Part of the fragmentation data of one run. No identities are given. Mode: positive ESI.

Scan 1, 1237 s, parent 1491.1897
943.551   100%; 760.548   84%; 731.602   55%; 774.563   10%; 730.639   6%; 761.591   3%; 745.757   3%; 944.379   3%; 713.573   3%

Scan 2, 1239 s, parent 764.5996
184.074   100%; 186.079   47%; 185.078   46%; 187.082   11%

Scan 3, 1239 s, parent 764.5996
183.999   100%; 185.005   46%; 186.000   45%; 187.024   12%

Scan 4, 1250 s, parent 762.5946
184.074   100%; 185.078   25%; 186.079   10%

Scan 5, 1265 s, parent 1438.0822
578.614   100%; 577.636   33%; 579.771   30%; 719.705   22%; 720.488   19%; 706.652   12%; 718.620   7%; 717.480   5%

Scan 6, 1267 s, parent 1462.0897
603.621   100%; 577.538   50%; 744.842   46%; 718.620   25%; 732.536   10%; 1321.437   9%; 762.612   7%; 1160.999   3%

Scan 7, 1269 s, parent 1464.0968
578.543   100%; 861.766   86%; 745.526   48%; 760.521   37%; 605.772   33%; 716.513   28%; 577.804   28%; 734.433   11%; 1405.255   8%; 732.536   6%; 746.541   6%; 718.623   5%

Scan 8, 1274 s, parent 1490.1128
745.621   100%; 605.739   72%; 744.472   63%; 604.699   58%; 604.000   53%; 746.731   29%; 704.851   25%; 603.048   13%; 772.730   8%; 800.713   8%; 903.804   7%; 729.933   6%; 760.760   5%; 787.844   2%; 732.530   2%

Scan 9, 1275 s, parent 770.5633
629.564   100%; 184.048   26%; 628.678   18%; 627.565   9%; 630.231   2%

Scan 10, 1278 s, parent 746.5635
184.074   100%; 605.544   35%; 185.078   10%; 604.549   4%; 184.054   4%; 186.081   3%; 266.258   3%; 603.538   2%

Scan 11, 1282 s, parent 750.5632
184.074   100%; 185.078   25%; 186.079   11%; 707.493   3%; 184.054   2%; 146.982   2%; 626.522   2%

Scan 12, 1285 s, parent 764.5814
378.289   100%; 387.316   54%; 746.573   14%; 404.299   9%; 623.595   3%; 406.499   2%; 361.358   2%; 500.464   2%

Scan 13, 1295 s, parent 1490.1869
745.608   100%; 744.649   68%; 746.616   67%; 759.649   12%; 758.638   10%; 720.652   10%; 770.564   8%; 928.685   7%; 760.632   7%; 929.657   6%; 927.941   5%; 744.000   5%; 1430.559   3%; 1431.252   3%

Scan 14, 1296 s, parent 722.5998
184.074   100%; 185.078   25%; 186.079   10%

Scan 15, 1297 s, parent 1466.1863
720.568   100%; 746.556   77%; 721.586   70%; 745.593   55%; 722.594   40%; 744.570   31%; 760.668   13%; 734.600   11%; 759.601   11%; 1407.110   10%; 735.657   8%; 929.664   7%; 928.696   6%; 758.561   6%; 903.716   5%; 927.701   5%; 736.562   3%; 904.602   2%; 1406.256   2%

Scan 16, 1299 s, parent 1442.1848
721.591   100%; 720.571   62%; 722.580   54%; 735.571   14%; 736.574   10%; 904.611   10%; 734.613   9%; 905.589   6%; 1383.146   6%; 903.515   5%

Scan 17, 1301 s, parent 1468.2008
721.624   100%; 747.621   95%; 720.600   59%; 746.598   58%; 748.594   56%; 722.615   45%; 761.635   13%; 735.637   12%; 1409.274   10%; 930.666   10%; 736.640   9%; 734.691   8%; 762.646   8%; 760.660   7%; 931.619   7%; 904.586   6%; 903.622   6%; 905.715   5%; 929.742   4%; 723.584   3%; 1408.641   2%

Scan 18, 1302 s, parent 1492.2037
746.638   100%; 760.658   15%; 745.859   12%; 720.591   11%; 721.637   10%; 771.638   8%; 747.614   8%; 772.678   7%; 929.784   6%; 1433.037   5%; 722.602   5%; 770.559   4%; 748.631   4%; 744.744   3%; 929.148   3%

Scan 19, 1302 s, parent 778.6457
393.300   100%; 392.283   61%; 390.272   52%; 394.300   50%; 386.269   38%; 760.578   36%; 387.286   24%; 389.331   22%; 385.237   19%; 637.576   7%; 759.975   4%; 295.345   3%

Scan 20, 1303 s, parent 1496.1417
184.074   100%; 185.078   19%; 186.079   13%; 125.001   4%; 1073.909   3%; 187.083   3%; 324.000   3%; 247.204   2%; 198.091   2%; 573.217   2%; 98.985   2%; 1013.157   2%; 592.149   2%; 359.347   2%

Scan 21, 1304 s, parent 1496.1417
749.599   100%; 748.513   76%; 750.665   52%; 747.496   46%; 722.730   32%; 751.714   28%; 721.577   25%; 746.619   22%; 775.498   16%; 763.786   15%; 777.544   15%; 790.717   14%; 762.891   13%; 1438.038   13%; 1124.171   12%; 760.797   11%; 776.624   9%; 932.761   8%; 761.682   8%; 769.855   7%; 723.711   6%; 785.813   6%; 960.730   6%; 565.653   6%; 735.532   6%; 752.601   6%; 743.554   5%; 683.517   5%

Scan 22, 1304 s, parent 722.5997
184.074   100%; 185.078   25%; 186.079   11%

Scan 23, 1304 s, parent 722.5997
184.043   100%; 185.057   35%; 186.049   13%

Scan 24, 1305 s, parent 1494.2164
747.646   100%; 746.693   55%; 748.621   55%; 761.672   14%; 760.656   11%; 762.718   9%; 930.675   8%; 931.640   6%; 1435.287   6%; 746.017   6%; 929.559   4%; 774.737   3%; 720.665   2%; 1434.502   2%

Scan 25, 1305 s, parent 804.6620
605.604   100%; 619.642   42%; 419.310   36%; 761.566   35%; 663.613   26%; 420.349   23%; 746.631   18%; 418.266   15%; 745.582   13%; 386.325   13%; 464.426   10%; 786.690   8%; 387.319   6%; 385.361   5%; 762.543   4%; 185.069   4%; 184.008   3%; 186.076   3%; 618.990   3%; 506.531   3%; 415.310   3%; 524.474   3%; 687.781   2%; 680.615   2%

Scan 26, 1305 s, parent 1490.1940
746.545   100%; 744.568   66%; 720.518   47%; 770.601   34%; 769.611   13%; 758.568   12%; 760.583   11%; 743.722   10%; 742.657   8%; 927.544   7%; 784.692   6%; 768.589   6%; 1431.042   6%; 734.642   6%; 929.719   5%; 953.747   4%; 903.525   3%; 1117.481   2%

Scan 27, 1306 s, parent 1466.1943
746.685   100%; 720.589   98%; 760.618   17%; 734.586   16%; 746.018   12%; 929.667   9%; 903.689   7%; 1407.074   6%; 721.390   2%

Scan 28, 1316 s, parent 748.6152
184.074   100%; 185.078   25%; 186.079   10%

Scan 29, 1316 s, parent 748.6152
184.027   100%; 185.063   29%; 186.079   11%

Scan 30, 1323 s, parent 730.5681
340.294   100%; 341.298   66%; 339.291   66%; 391.283   15%; 184.075   13%; 392.287   11%; 390.279   9%; 293.305   6%; 712.562   6%; 292.301   4%; 312.318   3%; 294.309   3%; 135.118   3%; 520.373   2%; 590.494   2%; 537.489   2%; 510.732   2%; 107.943   2%; 108.080   2%

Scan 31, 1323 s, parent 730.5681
391.321   100%; 390.340   63%; 392.308   62%; 340.322   28%; 712.611   24%; 341.352   17%; 339.351   17%

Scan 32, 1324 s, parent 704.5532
563.535   100%; 365.261   69%; 364.267   45%; 366.250   35%; 686.508   28%; 340.299   23%; 393.289   15%; 341.303   15%; 339.299   13%; 394.285   12%; 392.296   11%; 312.268   4%; 562.696   4%; 313.221   3%; 564.207   2%; 311.263   2%

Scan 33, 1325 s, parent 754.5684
393.313   100%; 392.331   69%; 394.326   54%; 736.552   37%; 362.309   29%; 363.307   22%; 361.268   18%; 613.533   10%; 695.485   7%; 711.624   6%; 295.338   3%; 710.617   2%

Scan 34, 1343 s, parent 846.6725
661.622   100%; 788.645   30%; 705.597   28%; 787.607   2%

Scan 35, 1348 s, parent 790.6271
184.074   100%; 185.078   21%; 186.079   7%; 125.000   2%

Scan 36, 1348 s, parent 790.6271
184.033   100%; 185.005   21%; 186.037   7%; 506.338   5%; 747.506   5%; 441.208   3%

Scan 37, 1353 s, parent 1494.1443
605.630   100%; 606.578   77%; 747.564   76%; 746.573   69%; 734.721   36%; 760.508   34%; 607.550   24%; 748.444   15%; 899.772   12%; 339.342   9%; 745.350   5%

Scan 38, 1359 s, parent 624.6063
566.466   100%; 548.558   48%; 606.623   47%; 340.379   43%; 338.369   34%; 283.239   31%; 553.654   30%; 607.357   25%; 605.810   24%; 311.286   21%; 358.431   17%; 295.218   15%; 457.406   15%; 537.627   12%; 269.283   11%; 552.723   10%; 321.271   8%; 568.449   8%; 359.880   7%; 367.334   7%; 588.745   7%; 570.214   7%; 131.060   6%; 483.412   6%; 303.273   6%; 286.237   6%; 452.543   6%; 221.096   6%

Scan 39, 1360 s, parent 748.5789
607.645   100%; 606.728   17%; 184.083   12%; 605.648   8%

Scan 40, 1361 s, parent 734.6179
593.588   100%; 184.142   21%; 636.646   12%; 555.659   12%; 537.771   6%; 594.261   4%; 494.435   3%; 614.683   3%; 555.034   3%

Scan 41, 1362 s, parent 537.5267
281.219   100%; 297.279   37%; 225.233   32%; 263.294   31%; 169.127   30%; 155.198   29%; 99.091   16%; 141.078   14%; 239.219   14%; 123.108   12%; 257.229   11%; 113.062   8%; 299.320   8%; 151.155   7%; 183.186   6%; 519.467   6%; 282.339   4%; 520.311   4%; 193.231   3%; 125.128   3%; 313.314   2%

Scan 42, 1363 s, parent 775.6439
634.703   100%; 184.099   69%; 717.616   48%; 651.695   39%; 677.752   34%; 650.646   24%; 632.653   20%; 633.668   17%; 733.692   15%; 716.805   11%; 386.373   9%; 185.169   6%; 716.062   5%; 606.771   4%; 756.366   3%; 739.659   3%; 731.953   3%; 613.500   3%; 511.381   3%; 186.208   2%; 732.731   2%; 757.681   2%; 463.342   2%; 493.555   2%

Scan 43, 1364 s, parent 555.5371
537.580   100%; 268.289   70%; 269.277   63%; 288.335   39%; 538.551   18%; 342.379   11%; 296.291   9%; 401.406   9%; 515.446   9%; 513.533   8%; 147.021   8%; 386.734   8%; 525.437   6%; 267.246   6%; 497.450   6%; 415.374   5%; 289.340   5%; 499.510   5%; 261.237   4%; 353.200   4%; 388.426   4%; 142.121   4%; 312.301   4%; 285.220   4%; 192.184   3%; 453.199   3%; 239.093   3%; 445.855   3%

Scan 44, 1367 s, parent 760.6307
619.567   100%; 184.038   88%; 605.545   33%; 581.306   3%; 662.652   3%; 563.521   2%

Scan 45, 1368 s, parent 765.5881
721.557   100%; 584.583   76%; 722.567   65%; 262.263   60%; 585.617   45%; 641.643   44%; 602.657   24%; 603.644   19%; 263.266   15%; 586.708   10%; 623.548   6%; 386.374   6%; 587.650   5%

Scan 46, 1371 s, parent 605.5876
570.555   100%; 588.474   90%; 299.201   82%; 346.309   68%; 341.241   14%; 569.579   6%; 265.239   5%; 300.299   4%; 345.378   3%; 586.883   2%

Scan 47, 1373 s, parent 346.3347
272.305   100%; 254.306   59%; 135.094   21%; 271.335   17%; 149.162   12%; 97.086   10%; 253.299   9%; 81.099   9%; 96.107   7%; 83.110   6%; 123.095   6%; 163.159   6%; 93.118   5%; 111.097   5%; 150.129   5%; 328.409   5%; 109.096   5%; 290.270   5%; 137.101   5%; 100.066   4%; 110.087   4%; 136.096   4%; 122.084   4%; 113.112   4%; 82.065   4%; 157.185   4%; 79.112   4%; 125.100   4%

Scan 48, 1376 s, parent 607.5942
495.268   100%; 551.330   74%; 95.086   8%; 439.203   7%; 482.710   4%; 450.517   4%; 109.102   4%; 335.254   4%; 383.411   4%; 252.006   4%; 93.039   4%; 271.053   4%; 111.118   4%; 127.918   4%; 144.901   4%; 482.253   4%; 593.520   4%; 144.844   4%; 209.872   3%; 173.065   3%; 581.637   3%

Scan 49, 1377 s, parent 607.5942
551.396   100%; 572.590   86%; 590.529   72%; 300.247   37%; 347.368   35%; 348.346   27%; 299.262   26%; 301.254   21%; 589.598   19%; 346.370   15%; 495.302   11%; 571.752   10%; 339.303   6%; 550.131   5%; 342.369   4%; 515.629   4%; 343.406   3%; 570.780   2%

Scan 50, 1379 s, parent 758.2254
299.064   100%; 359.031   75%; 415.040   49%; 149.046   48%; 355.072   41%; 281.053   37%; 221.086   30%; 225.045   29%; 239.097   29%; 167.057   29%; 341.020   25%; 344.979   18%; 429.092   16%; 285.012   13%; 91.058   10%; 475.007   6%; 184.075   5%; 223.065   4%; 503.112   4%; 418.999   3%; 400.989   2%; 295.105   2%; 326.967   2%

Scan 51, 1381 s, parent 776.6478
184.080   100%; 733.577   45%; 185.061   25%; 186.057   8%; 635.683   5%; 414.283   4%; 653.676   3%; 483.174   3%

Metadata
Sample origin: Homo sapiens
MS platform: LTQ Orbitrap Velos
Run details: material: cells; time: 48 h; strain: HEK293T; treatment: viral protein orf9b plasmid
Study: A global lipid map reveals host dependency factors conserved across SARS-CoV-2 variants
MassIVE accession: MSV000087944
